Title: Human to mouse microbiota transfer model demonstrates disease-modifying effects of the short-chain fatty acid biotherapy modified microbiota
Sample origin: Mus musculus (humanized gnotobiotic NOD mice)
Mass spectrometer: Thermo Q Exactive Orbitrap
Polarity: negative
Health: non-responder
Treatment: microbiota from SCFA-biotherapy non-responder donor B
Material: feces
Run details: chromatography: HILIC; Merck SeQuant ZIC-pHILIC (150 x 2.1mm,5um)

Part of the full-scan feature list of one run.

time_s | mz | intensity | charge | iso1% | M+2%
609 | 99.0450 | 3.7e5 | - | - | -
609 | 235.0257 | 3.1e5 | - | - | -
610 | 292.1399 | 1.8e6 | - | - | -
610 | 141.0192 | 6.0e5 | - | - | -
611 | 157.0130 | 9.2e5 | - | - | -
611 | 126.0559 | 6.2e5 | - | - | -
611 | 276.0730 | 5.0e5 | - | - | -
611 | 121.0293 | 4.4e5 | - | - | -
611 | 388.1210 | 3.4e5 | - | - | -
612 | 112.0515 | 5.2e5 | - | - | -
612 | 237.0404 | 4.1e5 | - | - | -
612 | 209.0469 | 3.1e5 | - | - | -
613 | 321.0824 | 7.0e5 | - | - | -
613 | 399.1778 | 5.3e5 | - | - | -
613 | 309.1006 | 5.0e5 | - | - | -
613 | 539.1392 | 3.8e5 | - | - | -
613 | 116.0352 | 3.2e5 | - | - | -
614 | 230.0663 | 1.2e6 | - | - | -
614 | 110.0358 | 1.1e6 | - | - | -
614 | 319.1026 | 5.6e5 | - | - | -
614 | 593.1498 | 3.8e5 | - | - | -
614 | 172.0250 | 3.5e5 | - | - | -
614 | 117.0191 | 3.5e5 | - | - | -
614 | 140.0352 | 3.3e5 | - | - | -
615 | 228.0987 | 2.3e6 | - | - | -
615 | 273.1818 | 1.9e6 | 1 | 16 | -
615 | 267.0177 | 1.8e6 | - | - | -
615 | 129.0385 | 4.6e5 | - | - | -
616 | 87.0085 | 5.6e5 | - | - | -
616 | 400.1245 | 4.1e5 | - | - | -
616 | 87.0449 | 3.3e5 | - | - | -
616 | 196.0723 | 1.5e6 | - | - | -
616 | 531.1002 | 3.5e5 | - | - | -
616 | 248.0653 | 3.3e5 | - | - | -
616 | 392.1204 | 3.3e5 | - | - | -
617 | 249.0613 | 3.3e6 | - | - | -
617 | 220.0724 | 1.8e6 | - | - | -
617 | 218.0664 | 8.2e5 | - | - | -
617 | 290.1245 | 6.6e5 | - | - | -
617 | 326.1088 | 5.1e5 | - | - | -
618 | 201.0403 | 2.5e6 | 1 | 13 | -
618 | 307.1298 | 1.2e6 | - | - | -
618 | 153.0390 | 5.6e5 | - | - | -
618 | 570.1342 | 5.3e5 | - | - | -
618 | 313.0915 | 3.3e5 | - | - | -
618 | 385.1124 | 3.2e5 | - | - | -
618 | 378.1180 | 3.1e5 | - | - | -
619 | 149.0817 | 1.5e6 | - | - | -
619 | 213.0073 | 3.7e5 | - | - | -
619 | 347.0966 | 3.5e5 | - | - | -
619 | 90.9712 | 3.5e5 | - | - | -
619 | 367.1503 | 3.1e5 | - | - | -
620 | 181.0365 | 1.7e6 | - | - | -
620 | 176.0463 | 7.5e5 | - | - | -
620 | 195.0326 | 4.1e5 | - | - | -
620 | 231.1234 | 3.2e5 | - | - | -
620 | 212.0928 | 3.0e5 | - | - | -
622 | 173.0566 | 1.5e6 | - | - | -
622 | 298.1122 | 5.5e5 | - | - | -
622 | 294.0839 | 4.2e5 | - | - | -
622 | 386.1451 | 3.9e5 | - | - | -
622 | 363.1278 | 3.2e5 | - | - | -
622 | 390.1613 | 3.2e5 | - | - | -
624 | 265.0937 | 1.1e6 | - | - | -
624 | 284.0437 | 1.0e6 | - | - | -
624 | 327.1313 | 6.0e5 | - | - | -
624 | 327.0931 | 5.3e5 | - | - | -
624 | 262.0713 | 4.6e5 | - | - | -
624 | 387.1397 | 3.1e5 | - | - | -
625 | 253.1306 | 5.1e5 | - | - | -
625 | 215.0665 | 3.1e5 | - | - | -
625 | 230.1139 | 4.9e5 | - | - | -
625 | 292.0816 | 4.8e5 | - | - | -
625 | 402.1392 | 3.7e5 | - | - | -
626 | 263.0771 | 1.5e6 | - | - | -
626 | 595.1280 | 5.6e5 | - | - | -
626 | 315.1200 | 3.2e5 | - | - | -
627 | 271.0819 | 2.7e6 | - | - | -
627 | 214.0719 | 2.5e6 | 1 | 10 | -
627 | 321.1081 | 1.0e6 | - | - | -
627 | 141.0555 | 7.2e5 | - | - | -
627 | 279.0968 | 4.8e5 | - | - | -
627 | 152.0360 | 3.8e5 | - | - | -
627 | 317.1245 | 3.7e5 | - | - | -
627 | 356.1466 | 3.2e5 | - | - | -
628 | 91.0399 | 2.7e6 | - | - | -
628 | 227.0124 | 1.1e6 | - | - | -
628 | 320.0773 | 9.1e5 | - | - | -
628 | 277.0386 | 8.6e5 | - | - | -
628 | 291.0177 | 3.8e5 | - | - | -
628 | 394.1136 | 3.7e5 | - | - | -
628 | 269.1021 | 3.5e5 | - | - | -
628 | 179.0351 | 3.4e5 | - | - | -
628 | 159.5352 | 3.1e5 | - | - | -
629 | 155.0348 | 7.9e5 | - | - | -
629 | 177.0767 | 6.7e5 | - | - | -
629 | 218.1116 | 5.1e5 | - | - | -
629 | 329.1352 | 4.8e5 | - | - | -
629 | 153.0303 | 3.2e5 | - | - | -
630 | 229.1081 | 7.2e5 | - | - | -
